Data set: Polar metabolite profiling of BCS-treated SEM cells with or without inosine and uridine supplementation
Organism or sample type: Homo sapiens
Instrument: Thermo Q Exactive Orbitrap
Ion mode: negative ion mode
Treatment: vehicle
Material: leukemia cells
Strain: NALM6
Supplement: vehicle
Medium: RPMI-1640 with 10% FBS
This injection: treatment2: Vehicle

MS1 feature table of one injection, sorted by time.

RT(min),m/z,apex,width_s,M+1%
13.57,138.003,3.5e4,12,-
13.57,175.036,3.3e4,20,-
13.57,395.000,3.0e4,10,-
13.59,80.965,7.7e5,17,-
13.59,175.034,7.9e4,90,-
13.59,229.036,4.8e4,41,-
13.59,123.021,2.7e4,34,-
13.61,259.009,2.9e5,16,11
13.61,241.003,2.8e5,13,-
13.61,315.000,8.0e4,20,-
13.61,380.047,7.4e4,16,-
13.61,244.906,3.3e4,7,-
13.61,205.000,3.0e4,20,-
13.61,174.938,2.9e4,13,-
13.63,273.025,2.6e5,25,13
13.63,336.058,1.8e5,14,18
13.63,210.993,1.2e5,12,-
13.63,253.002,5.4e4,25,-
13.63,370.042,5.2e4,14,-
13.63,479.049,4.3e4,13,-
13.63,166.959,3.6e4,23,-
13.63,365.995,3.1e4,7,-
13.63,108.023,2.3e4,19,-
13.65,426.022,3.7e4,17,-
13.65,576.068,2.8e4,14,-
13.67,317.015,1.3e5,23,-
13.67,394.986,6.0e4,20,-
13.67,311.880,3.3e4,37,-
13.67,164.029,3.1e4,20,-
13.67,269.212,3.0e4,13,-
13.67,183.001,3.0e4,43,-
13.67,126.987,3.0e4,13,-
13.67,379.052,2.7e4,16,-
13.67,132.032,2.3e4,12,-
13.69,347.004,5.7e4,17,-
13.69,427.958,3.5e4,46,-
13.69,173.083,3.3e4,54,-
13.69,238.892,2.3e4,12,-
13.71,127.005,7.4e5,8,-
13.71,319.013,9.4e4,31,-
13.71,369.008,7.7e4,11,-
13.71,347.008,4.6e4,10,-
13.73,89.024,6.5e5,74,4
13.73,333.047,2.2e5,38,16
13.73,231.051,4.4e4,20,-
13.73,531.976,3.7e4,17,-
13.73,171.031,3.4e4,14,-
13.73,277.020,3.2e4,6,-
13.73,403.032,2.9e4,18,-
13.73,226.182,2.7e4,23,-
13.75,129.021,1.7e6,54,-
13.75,314.006,4.6e4,46,-
13.75,151.041,2.5e4,14,-
13.77,285.025,3.5e5,19,14
13.77,241.036,5.7e4,50,-
13.77,152.982,3.8e4,31,-
13.77,182.995,2.9e4,10,-
13.77,463.072,2.7e4,10,-
13.79,335.008,8.3e4,16,-
13.79,140.984,4.5e4,22,-
13.79,387.057,4.1e4,21,-
13.79,165.032,3.8e4,79,-
13.79,395.000,3.1e4,11,-
13.79,243.015,3.1e4,44,-
13.79,225.005,3.1e4,22,-
13.79,428.933,2.7e4,11,-
13.79,145.042,2.6e4,12,-
13.81,118.011,3.6e4,20,-
13.81,281.249,2.4e4,8,-
13.83,271.009,1.3e5,23,-
13.83,258.008,3.3e4,38,-
13.83,221.083,2.8e4,62,-
13.83,135.047,2.8e4,23,-
13.85,359.062,4.6e4,22,-
13.85,280.903,3.8e4,37,-
13.85,228.000,3.6e4,38,-
13.85,222.983,3.0e4,66,-
13.85,126.907,2.6e4,12,-
13.87,541.067,1.1e5,19,-
13.87,394.938,6.3e4,17,-
13.87,301.051,4.2e4,31,-
13.87,242.961,3.8e4,41,-
13.87,175.036,3.1e4,30,-
13.87,329.015,3.1e4,21,-
13.87,102.020,2.7e4,12,-
13.87,202.002,2.4e4,12,-
13.87,209.010,2.2e4,10,-
13.89,444.024,4.7e4,14,-
13.89,152.048,2.3e4,11,-
13.91,210.973,9.3e4,106,-
13.91,280.983,3.3e4,42,-
13.91,175.087,2.9e4,49,-
13.91,211.061,2.9e4,23,-
13.91,216.982,2.1e4,11,-
13.93,131.084,5.4e5,25,6
13.93,315.036,5.6e4,32,-
13.93,351.057,3.6e4,65,-
13.93,171.031,3.4e4,29,-
13.93,166.045,3.1e4,21,-
13.93,243.180,2.8e4,10,-
